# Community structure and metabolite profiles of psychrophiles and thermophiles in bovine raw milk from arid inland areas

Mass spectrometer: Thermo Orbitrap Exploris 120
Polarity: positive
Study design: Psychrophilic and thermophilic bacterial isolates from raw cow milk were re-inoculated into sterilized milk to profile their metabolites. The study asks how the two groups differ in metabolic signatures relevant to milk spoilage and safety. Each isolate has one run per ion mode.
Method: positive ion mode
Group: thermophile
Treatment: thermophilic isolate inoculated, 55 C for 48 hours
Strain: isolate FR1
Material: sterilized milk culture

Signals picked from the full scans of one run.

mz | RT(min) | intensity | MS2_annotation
113.964 | 0.02 | 1.5e7 |
115.964 | 0.13 | 1.3e6 |
112.018 | 0.14 | 2.6e6 |
130.967 | 0.15 | 1.7e6 |
110.020 | 0.16 | 2.3e6 |
113.964 | 0.17 | 3.9e6 |
100.510 | 0.18 | 3.5e6 |
282.911 | 0.19 | 7.9e5 |
199.989 | 0.19 | 1.5e6 |
115.964 | 0.19 | 1.4e6 |
130.967 | 0.24 | 2.5e6 |
137.988 | 0.24 | 9.8e5 |
171.994 | 0.25 | 2.0e6 |
110.020 | 0.29 | 1.6e6 |
158.962 | 0.34 | 1.5e7 |
186.957 | 0.34 | 3.9e6 |
176.972 | 0.34 | 2.8e6 |
156.966 | 0.34 | 9.2e5 |
148.977 | 0.34 | 2.4e6 |
113.964 | 0.35 | 3.4e6 |
114.972 | 0.36 | 1.9e6 |
113.964 | 0.42 | 3.3e6 |
112.018 | 0.44 | 9.0e5 |
115.964 | 0.45 | 8.5e5 |
113.964 | 0.45 | 3.3e6 |
114.972 | 0.46 | 1.7e6 |
114.972 | 0.50 | 1.5e6 |
130.967 | 0.51 | 1.9e6 |
113.964 | 0.59 | 3.2e6 |
113.964 | 0.61 | 3.4e6 |
102.034 | 0.64 | 1.6e6 |
151.036 | 0.65 | 1.7e7 |
110.009 | 0.65 | 9.0e6 |
100.011 | 0.65 | 1.5e6 |
100.510 | 0.65 | 1.3e6 |
129.020 | 0.65 | 1.7e6 |
169.046 | 0.65 | 1.0e6 |
128.020 | 0.66 | 1.5e7 |
123.041 | 0.66 | 7.9e6 |
242.000 | 0.66 | 5.3e6 |
265.016 | 0.66 | 2.5e6 |
223.990 | 0.66 | 1.7e6 |
272.943 | 0.66 | 1.6e6 |
244.948 | 0.66 | 1.3e6 |
124.041 | 0.66 | 1.1e6 |
185.984 | 0.66 | 1.0e6 |
110.009 | 0.66 | 9.8e6 |
239.967 | 0.66 | 6.3e6 |
257.978 | 0.66 | 3.2e6 |
100.025 | 0.66 | 3.0e6 |
153.033 | 0.66 | 2.8e6 |
216.951 | 0.66 | 1.9e6 |
146.030 | 0.66 | 1.2e6 |
141.051 | 0.66 | 1.2e6 |
127.003 | 0.66 | 9.0e5 |
144.957 | 0.66 | 8.3e5 |
125.987 | 0.67 | 3.0e7 |
167.013 | 0.67 | 6.9e6 |
102.034 | 0.67 | 3.1e6 |
232.929 | 0.67 | 1.4e6 |
143.997 | 0.67 | 8.3e6 |
255.946 | 0.67 | 1.6e6 |
271.917 | 0.67 | 8.5e5 |
214.918 | 0.67 | 8.0e5 |
113.964 | 0.69 | 1.9e6 |
100.510 | 0.70 | 1.0e6 |
288.923 | 0.72 | 2.3e6 |
220.935 | 0.72 | 1.2e6 |
424.898 | 0.72 | 1.1e6 |
356.910 | 0.72 | 9.6e5 |
492.885 | 0.72 | 8.0e5 |
226.952 | 0.73 | 2.0e7 |
430.915 | 0.73 | 6.1e6 |
158.965 | 0.73 | 4.9e6 |
362.928 | 0.73 | 4.9e6 |
498.903 | 0.73 | 4.1e6 |
566.890 | 0.73 | 3.6e6 |
634.878 | 0.73 | 3.0e6 |
702.865 | 0.73 | 2.8e6 |
770.853 | 0.73 | 2.0e6 |
582.864 | 0.73 | 1.6e6 |
718.839 | 0.73 | 1.5e6 |
650.852 | 0.73 | 1.5e6 |
224.129 | 0.73 | 1.5e6 | C12H18NO3+
838.841 | 0.73 | 1.5e6 |
294.940 | 0.73 | 1.4e6 |
304.896 | 0.73 | 1.3e6 |
786.827 | 0.73 | 1.2e6 |
906.829 | 0.73 | 1.1e6 |
854.815 | 0.73 | 1.0e6 |
974.817 | 0.73 | 8.0e5 |
242.926 | 0.74 | 6.1e6 |
446.889 | 0.74 | 2.7e6 |
378.902 | 0.74 | 2.4e6 |
514.877 | 0.74 | 1.8e6 |
310.914 | 0.74 | 9.6e5 |
174.938 | 0.74 | 9.2e5 |
258.900 | 0.74 | 8.6e5 |
172.095 | 0.75 | 2.3e6 |
150.113 | 0.75 | 9.4e5 |
